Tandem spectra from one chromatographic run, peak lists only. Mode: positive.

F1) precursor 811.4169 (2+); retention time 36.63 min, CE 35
strong (>30%): 680.0882 736.5689
medium (5-30%): 666.0972 681.0198 722.3837 723.1048 737.5141 788.1586 793.2130 801.7704 1065.5210 1164.5551 1165.5712 1221.5852
weak (<5%): 727.7336 789.0607 994.4476 1066.5173 1166.6018 1222.5214

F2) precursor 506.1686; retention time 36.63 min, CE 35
strong (>30%): 253.0866 254.1213 488.1385
medium (5-30%): 414.9454 427.1666 431.1049 432.2674 442.9271 445.5143 459.9913 474.1324 478.0790 488.9929 490.0609 490.8545 496.4903
weak (<5%): 303.1071 305.1520 334.3582 362.2104 378.1815 392.9141 409.7932 416.1982 429.6740 451.9189 475.7066 492.1279

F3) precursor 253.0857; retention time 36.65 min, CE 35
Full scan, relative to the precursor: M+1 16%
strong (>30%): 151.1032
medium (5-30%): 128.9884 185.1905 197.1508 237.9584 239.1426
weak (<5%): 102.9455 167.1597 225.2338

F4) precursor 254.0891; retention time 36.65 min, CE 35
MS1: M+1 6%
strong (>30%): 151.1091 152.1061 239.1042
medium (5-30%): 129.0269 130.0796 165.0420 192.0653 226.2798 240.1501
weak (<5%): 141.0708 153.1244 161.9742 166.2173 170.1132 171.9101 180.0923

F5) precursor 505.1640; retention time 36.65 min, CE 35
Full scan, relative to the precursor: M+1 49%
strong (>30%): 253.1196 473.1513 489.1264
medium (5-30%): 171.0038 174.0292 283.0717 374.7275 377.2147 379.2266 406.6509 413.2687 415.3998 442.0411 459.1336 486.4840 490.0926 495.8564
weak (<5%): 190.8314 306.2179 321.2796 325.2543 364.4096 417.0632 430.9881 451.1613 458.3894 459.8453 463.9791 472.5504 473.8970

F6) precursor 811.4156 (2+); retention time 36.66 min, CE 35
strong (>30%): 680.0721 736.5594
medium (5-30%): 666.1277 680.9661 722.3428 737.4966 788.0916 793.1808 794.1499 801.7216 1065.5074 1164.5114 1165.5637 1221.5369
weak (<5%): 666.9743 722.9957 727.6389 789.0042 994.3524 1066.4309 1222.5955

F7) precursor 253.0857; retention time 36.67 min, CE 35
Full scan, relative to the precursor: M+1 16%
strong (>30%): 151.0459
medium (5-30%): 129.1297 185.0297 225.0584 238.0708
weak (<5%): 103.0966 152.0883 164.8776 178.0907

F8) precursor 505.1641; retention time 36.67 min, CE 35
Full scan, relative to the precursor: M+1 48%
strong (>30%): 253.1595
medium (5-30%): 473.0940

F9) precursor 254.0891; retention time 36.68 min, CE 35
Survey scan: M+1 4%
strong (>30%): 151.0796 152.1645 239.1460
medium (5-30%): 129.0930 153.1546 183.0992 226.0781 238.1669 240.2505
weak (<5%): 103.0096 103.9657 106.1168 168.1900 198.0594 211.0735

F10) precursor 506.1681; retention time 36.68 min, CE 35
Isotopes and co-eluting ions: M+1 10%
strong (>30%): 253.1134 254.1461
medium (5-30%): 487.7580 489.9288
weak (<5%): 474.1172 488.4051

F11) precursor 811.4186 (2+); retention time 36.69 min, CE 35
strong (>30%): 680.0878 736.6044
medium (5-30%): 666.0346 681.0144 722.5847 737.5236 788.0847 793.2507 794.1379 801.7040 1065.4243 1164.5647 1165.5753 1221.5981
weak (<5%): 308.1985 727.7051 788.9366 994.4683 1066.5211 1166.6123 1222.6104

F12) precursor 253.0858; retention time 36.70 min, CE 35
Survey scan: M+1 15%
strong (>30%): 151.0352
medium (5-30%): 129.0036 167.0667 197.0855 225.2023 238.1168
weak (<5%): 141.1801 185.1999 207.0555 239.1277

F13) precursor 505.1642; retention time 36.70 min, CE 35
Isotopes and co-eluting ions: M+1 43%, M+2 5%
strong (>30%): 253.1992
medium (5-30%): 376.9900 378.4521 473.0076 486.8102 487.5744 489.1588
weak (<5%): 371.2611 396.0759 401.2310 455.2767 461.2661

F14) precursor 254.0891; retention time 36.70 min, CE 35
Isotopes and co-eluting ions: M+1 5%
strong (>30%): 151.0913 152.1675
medium (5-30%): 239.1972
weak (<5%): 102.9706 184.0593 240.1811

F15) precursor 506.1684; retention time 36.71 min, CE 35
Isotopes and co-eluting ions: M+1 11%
strong (>30%): 253.0704 254.1228
weak (<5%): 474.1671 487.5573

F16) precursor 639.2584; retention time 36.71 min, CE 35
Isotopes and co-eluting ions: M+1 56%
strong (>30%): 253.1139

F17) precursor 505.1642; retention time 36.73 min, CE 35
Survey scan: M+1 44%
strong (>30%): 253.1988
medium (5-30%): 473.2074
weak (<5%): 247.1301 486.4532 487.3408 489.0777 498.4794

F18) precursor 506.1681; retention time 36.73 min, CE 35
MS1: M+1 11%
strong (>30%): 253.0783 254.0717
medium (5-30%): 473.9836 487.3194 489.8610
weak (<5%): 488.1942

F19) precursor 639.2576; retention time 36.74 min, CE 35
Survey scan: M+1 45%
strong (>30%): 253.0897

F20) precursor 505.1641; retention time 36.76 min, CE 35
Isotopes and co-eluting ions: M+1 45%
strong (>30%): 253.1447
medium (5-30%): 473.1017 489.2414
weak (<5%): 459.3006 487.2489

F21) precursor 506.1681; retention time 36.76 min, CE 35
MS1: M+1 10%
strong (>30%): 253.1460 254.1202
weak (<5%): 488.2551

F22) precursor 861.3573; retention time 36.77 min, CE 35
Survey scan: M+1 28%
strong (>30%): 509.1208 609.2723 625.4103 703.7584 734.8273 814.6835 815.6447 829.5176 842.6862 843.4592 845.5040
medium (5-30%): 266.0757 324.8648 339.3624 350.0744 417.7443 480.3927 483.5446 486.8865 503.4840 533.8068 582.3325 588.8908 599.6595 620.3816 624.3032 667.3797 698.8210 717.2921 725.8036 739.4377 744.3168 756.8513 772.4514 798.5450 813.8866

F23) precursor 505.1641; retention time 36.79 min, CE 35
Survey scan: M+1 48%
strong (>30%): 253.2018
medium (5-30%): 303.2467 433.3102 473.0312 486.4706 487.4298 489.0343 490.1349 491.2144
weak (<5%): 221.1939 364.2361 390.6911 408.6678 413.2769 431.1032 445.2313 459.1295 473.6570

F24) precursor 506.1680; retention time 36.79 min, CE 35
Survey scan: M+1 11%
strong (>30%): 252.9970 254.0472 307.9363 474.0898 488.2925 488.9549 490.4489 491.2353 493.9498 496.6774
medium (5-30%): 250.8824 259.2574 268.7720 270.2262 277.8761 280.1104 300.2733 351.2410 365.2536 379.8327 385.9968 402.4038 410.6818 422.0888 431.3822 442.5159 443.1586 446.4208 448.3332 452.1618 459.9217 461.0171 462.9352 465.1232 475.1006 482.7220

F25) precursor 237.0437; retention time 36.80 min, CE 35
strong (>30%): 86.0763 87.0625
medium (5-30%): 166.0722

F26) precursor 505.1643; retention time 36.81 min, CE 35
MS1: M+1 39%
strong (>30%): 253.1492 473.0981
medium (5-30%): 277.0813 281.2772 303.2720 463.8438 488.8449 490.0020
weak (<5%): 167.1506 305.0847 352.7872 361.2211 375.1520 430.8128 431.4524 441.0893 450.8313 455.2370 461.3240 466.4311 477.2861 491.0454

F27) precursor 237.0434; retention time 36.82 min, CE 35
strong (>30%): 86.1107
medium (5-30%): 166.0728
weak (<5%): 167.1542

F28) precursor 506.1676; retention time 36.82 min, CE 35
strong (>30%): 253.1918 254.2218 474.0984 487.3816 488.3111 489.7784 490.7264
medium (5-30%): 186.9973 203.1265 250.0631 270.0171 276.2520 278.9522 284.0388 323.2117 325.3583 339.0519 353.2538 372.4410 383.9514 386.2101 396.8833 414.0227 414.9456 420.2910 427.0728 437.9908 443.3517 447.1739 448.2835 449.7517 453.4047 459.8793 472.8372 475.0189 475.9974

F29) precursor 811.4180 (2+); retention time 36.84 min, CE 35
strong (>30%): 679.8050 680.4925 736.3155 737.0411
medium (5-30%): 666.1187 722.6389 728.1287 738.0223 788.0930 788.9902 793.1807 794.0672 802.1069 994.4131 1065.4407 1066.4551 1164.5057 1165.5487 1166.6348 1221.4982 1222.5551
weak (<5%): 308.1324 456.3329 681.5510 723.5992 801.3757 1223.6194

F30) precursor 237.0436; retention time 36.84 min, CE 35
strong (>30%): 86.0891
medium (5-30%): 166.0866
weak (<5%): 167.1230

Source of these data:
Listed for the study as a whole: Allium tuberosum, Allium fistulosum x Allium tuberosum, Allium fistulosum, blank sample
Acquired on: LTQ-FT (Thermo Fisher Scientific)
Run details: organism: Allium fistulosum x Allium tuberosum; cultivar: Nakamidori; tissue: leaf
Data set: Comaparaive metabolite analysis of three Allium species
